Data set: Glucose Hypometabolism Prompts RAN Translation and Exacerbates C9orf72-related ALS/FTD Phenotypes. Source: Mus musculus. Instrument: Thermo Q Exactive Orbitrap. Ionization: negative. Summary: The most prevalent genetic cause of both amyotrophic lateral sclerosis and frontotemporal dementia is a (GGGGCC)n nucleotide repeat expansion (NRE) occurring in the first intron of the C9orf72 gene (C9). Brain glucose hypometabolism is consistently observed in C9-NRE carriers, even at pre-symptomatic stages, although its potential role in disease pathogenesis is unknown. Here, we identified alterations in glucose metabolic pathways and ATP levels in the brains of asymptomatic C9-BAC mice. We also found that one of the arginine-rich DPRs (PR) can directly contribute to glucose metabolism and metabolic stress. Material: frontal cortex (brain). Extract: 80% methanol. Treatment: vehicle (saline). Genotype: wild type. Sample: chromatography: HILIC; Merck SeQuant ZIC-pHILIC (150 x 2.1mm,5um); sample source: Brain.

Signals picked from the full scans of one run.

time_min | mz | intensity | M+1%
11.47 | 132.030 | 1.9e8 | 5
11.47 | 274.104 | 1.8e6 | 12
11.47 | 328.973 | 7.1e5 | 10
11.47 | 133.027 | 6.5e5 | -
11.49 | 110.985 | 1.4e7 | 1
11.49 | 287.017 | 3.1e6 | 8
11.49 | 78.959 | 2.0e6 | -
11.49 | 88.040 | 1.8e6 | 2
11.49 | 244.022 | 1.3e6 | 6
11.49 | 282.944 | 1.1e6 | -
11.49 | 364.994 | 7.6e5 | -
11.51 | 239.077 | 8.8e7 | 9
11.51 | 179.056 | 4.6e7 | 7
11.51 | 218.067 | 3.7e6 | 9
11.51 | 222.978 | 2.1e6 | -
11.51 | 188.962 | 2.0e6 | -
11.51 | 215.033 | 1.5e6 | 9
11.51 | 285.001 | 1.1e6 | 8
11.51 | 303.012 | 5.8e5 | 6
11.53 | 291.048 | 3.4e6 | 9
11.53 | 141.017 | 1.6e6 | -
11.53 | 209.030 | 1.3e6 | -
11.53 | 225.061 | 8.4e5 | -
11.53 | 131.989 | 4.8e5 | -
11.55 | 273.038 | 2.2e7 | 7
11.55 | 129.019 | 2.9e6 | 6
11.55 | 231.062 | 2.6e6 | 10
11.55 | 449.070 | 2.4e6 | 13
11.55 | 367.105 | 6.6e5 | 15
11.55 | 239.087 | 4.1e5 | -
11.57 | 165.019 | 8.4e5 | -
11.57 | 252.004 | 5.7e5 | -
11.59 | 320.075 | 1.7e6 | 11
11.59 | 112.051 | 1.6e6 | -
11.61 | 364.088 | 9.7e5 | 15
11.61 | 111.009 | 5.2e5 | -
11.63 | 140.012 | 5.2e7 | -
11.63 | 188.056 | 2.8e7 | 8
11.63 | 89.024 | 8.1e6 | -
11.63 | 281.030 | 5.6e6 | 5
11.63 | 147.030 | 3.4e6 | -
11.63 | 78.959 | 2.6e6 | -
11.63 | 261.072 | 1.6e6 | 10
11.63 | 222.015 | 5.4e5 | -
11.63 | 142.016 | 4.6e5 | -
11.63 | 112.986 | 4.2e5 | -
11.67 | 382.100 | 8.8e5 | 15
11.69 | 161.045 | 7.1e6 | 7
11.69 | 135.030 | 2.2e6 | 5
11.69 | 300.049 | 7.3e5 | -
11.71 | 89.024 | 8.4e6 | -
11.71 | 347.038 | 1.3e6 | 12
11.71 | 304.044 | 9.5e5 | 11
11.71 | 312.025 | 8.7e5 | 5
11.71 | 204.051 | 7.4e5 | 6
11.71 | 360.070 | 6.9e5 | -
11.71 | 207.014 | 6.4e5 | 8
11.71 | 370.030 | 5.5e5 | 8
11.73 | 171.006 | 1.9e7 | 4
11.73 | 229.011 | 9.9e6 | 5
11.73 | 343.020 | 3.4e6 | 6
11.73 | 155.002 | 1.8e6 | -
11.73 | 401.025 | 1.4e6 | 10
11.73 | 363.033 | 1.2e6 | 12
11.73 | 248.983 | 5.5e5 | -
11.73 | 381.043 | 5.4e5 | -
11.73 | 445.051 | 4.6e5 | -
11.73 | 361.017 | 4.3e5 | -
11.77 | 141.017 | 1.4e6 | -
11.77 | 350.073 | 4.4e5 | -
11.79 | 112.051 | 1.3e6 | -
11.81 | 346.054 | 5.3e6 | 10
11.81 | 404.060 | 1.1e6 | 12
11.85 | 558.064 | 2.9e6 | 19
11.85 | 174.064 | 4.5e5 | -
11.89 | 174.040 | 9.0e8 | 7
11.89 | 130.051 | 1.8e7 | 5
11.89 | 119.035 | 4.6e6 | -
11.89 | 349.089 | 4.4e6 | 14
11.89 | 115.003 | 2.0e6 | -
11.89 | 256.044 | 5.5e5 | -
11.89 | 173.727 | 5.3e5 | -
11.89 | 174.357 | 4.6e5 | -
11.91 | 114.019 | 6.8e6 | 6
11.91 | 371.071 | 1.6e6 | 14
11.91 | 88.040 | 1.6e6 | -
11.93 | 174.035 | 2.1e7 | 12
11.93 | 174.031 | 4.2e6 | -
11.93 | 175.038 | 3.5e6 | -
11.93 | 174.101 | 3.2e6 | 7
11.95 | 174.033 | 7.7e6 | -
11.95 | 174.046 | 5.4e6 | -
11.95 | 156.030 | 5.0e6 | 8
11.95 | 173.979 | 3.3e6 | -
11.95 | 112.040 | 2.0e6 | 7
11.95 | 130.087 | 6.7e5 | -
11.97 | 498.077 | 4.8e5 | 14
11.99 | 174.050 | 5.9e6 | -
11.99 | 173.981 | 2.4e6 | -
11.99 | 174.052 | 1.7e6 | -
11.99 | 323.028 | 1.7e6 | 12
11.99 | 174.054 | 1.4e6 | -
11.99 | 154.014 | 4.5e5 | -
12.01 | 426.022 | 4.6e6 | 12
12.03 | 174.103 | 1.4e6 | -
12.03 | 131.035 | 5.5e5 | -
12.05 | 141.017 | 1.4e6 | -
12.07 | 155.002 | 1.8e6 | 4
12.07 | 333.059 | 1.3e6 | 11
12.09 | 344.038 | 1.1e6 | 10
12.09 | 101.024 | 1.0e6 | -
12.09 | 161.045 | 8.5e5 | 8
12.09 | 88.004 | 5.7e5 | -
12.11 | 168.991 | 6.5e5 | -
12.11 | 96.969 | 5.0e5 | -
12.13 | 445.052 | 2.7e6 | 10
12.13 | 141.017 | 1.4e6 | -
12.13 | 112.051 | 1.3e6 | -
12.15 | 302.533 | 4.9e5 | -
12.17 | 606.074 | 5.0e6 | 20
12.17 | 129.019 | 1.1e6 | -
12.19 | 347.039 | 3.9e6 | 10
12.19 | 78.959 | 6.3e5 | -
12.21 | 402.994 | 4.8e5 | -
12.23 | 272.017 | 2.0e6 | 7
12.23 | 445.016 | 9.6e5 | 12
12.23 | 288.996 | 7.1e5 | 7
12.23 | 307.007 | 5.4e5 | 7
12.25 | 130.087 | 6.0e5 | -
12.27 | 132.946 | 5.8e5 | -
12.29 | 194.946 | 9.0e7 | 0
12.29 | 96.969 | 7.9e7 | 0
12.29 | 176.936 | 2.9e7 | 0
12.29 | 292.923 | 2.4e7 | 1
12.29 | 78.959 | 4.1e6 | -
12.29 | 488.877 | 7.5e5 | -
12.29 | 216.928 | 6.5e5 | -
12.29 | 412.882 | 5.4e5 | -
12.31 | 326.988 | 3.0e6 | 6
12.31 | 390.900 | 2.7e6 | -
12.31 | 414.845 | 1.5e6 | 6
12.31 | 174.947 | 1.3e6 | -
12.31 | 334.879 | 6.8e5 | 4
12.31 | 156.990 | 6.5e5 | -
12.31 | 424.965 | 4.3e5 | -
12.33 | 229.011 | 4.2e6 | 7
12.33 | 512.822 | 1.6e6 | 6
12.33 | 314.905 | 6.9e5 | -
12.33 | 194.939 | 4.8e5 | -
12.35 | 214.996 | 5.9e5 | -
12.35 | 96.973 | 5.3e5 | -
12.37 | 117.019 | 5.3e7 | 4
12.37 | 89.024 | 7.0e6 | -
12.37 | 73.029 | 1.2e6 | -
12.37 | 322.044 | 6.0e5 | 10
12.39 | 178.972 | 7.5e5 | -
12.39 | 99.009 | 6.2e5 | 6
12.41 | 96.973 | 4.3e5 | -
12.43 | 147.030 | 2.1e7 | 5
12.43 | 128.035 | 7.0e6 | -
12.43 | 129.019 | 2.4e6 | 5
12.43 | 112.051 | 1.1e6 | -
12.43 | 245.006 | 6.8e5 | 7
12.43 | 146.046 | 4.7e5 | -
12.46 | 356.999 | 5.7e5 | 9
12.46 | 303.053 | 5.1e5 | 13
12.48 | 259.022 | 1.2e6 | 6
12.56 | 560.140 | 7.1e5 | 22
12.60 | 89.024 | 6.8e6 | -
12.60 | 88.004 | 5.8e5 | -
12.69 | 289.033 | 2.2e6 | 8
12.69 | 387.010 | 8.6e5 | 9
12.75 | 135.030 | 3.1e6 | -
12.75 | 207.014 | 1.3e6 | 7
12.78 | 254.913 | 1.1e6 | -
12.80 | 103.004 | 1.4e6 | 4
12.88 | 145.014 | 2.2e6 | 6
12.88 | 101.024 | 1.3e6 | 5
12.88 | 338.988 | 6.4e5 | 7
12.90 | 241.012 | 1.4e6 | 7
12.99 | 115.004 | 8.2e6 | -
12.99 | 133.008 | 6.1e5 | -
13.01 | 362.050 | 9.1e6 | 11
13.01 | 88.004 | 5.6e5 | -
13.01 | 230.991 | 4.6e5 | 5
13.01 | 460.027 | 4.2e5 | 11
13.03 | 133.014 | 2.0e8 | 0
13.03 | 134.017 | 9.2e6 | 1
13.03 | 89.024 | 6.8e6 | -
13.03 | 112.985 | 4.6e5 | -
13.05 | 275.021 | 9.7e6 | 8
13.05 | 308.992 | 2.9e6 | 8
13.05 | 274.025 | 2.3e6 | 12
13.05 | 155.002 | 1.6e6 | -
13.05 | 386.969 | 1.4e6 | 12
13.07 | 133.010 | 1.3e6 | 5
13.07 | 132.973 | 7.2e5 | 5
13.07 | 88.004 | 5.7e5 | 3
13.07 | 129.019 | 4.3e5 | -
13.09 | 133.053 | 4.8e5 | -
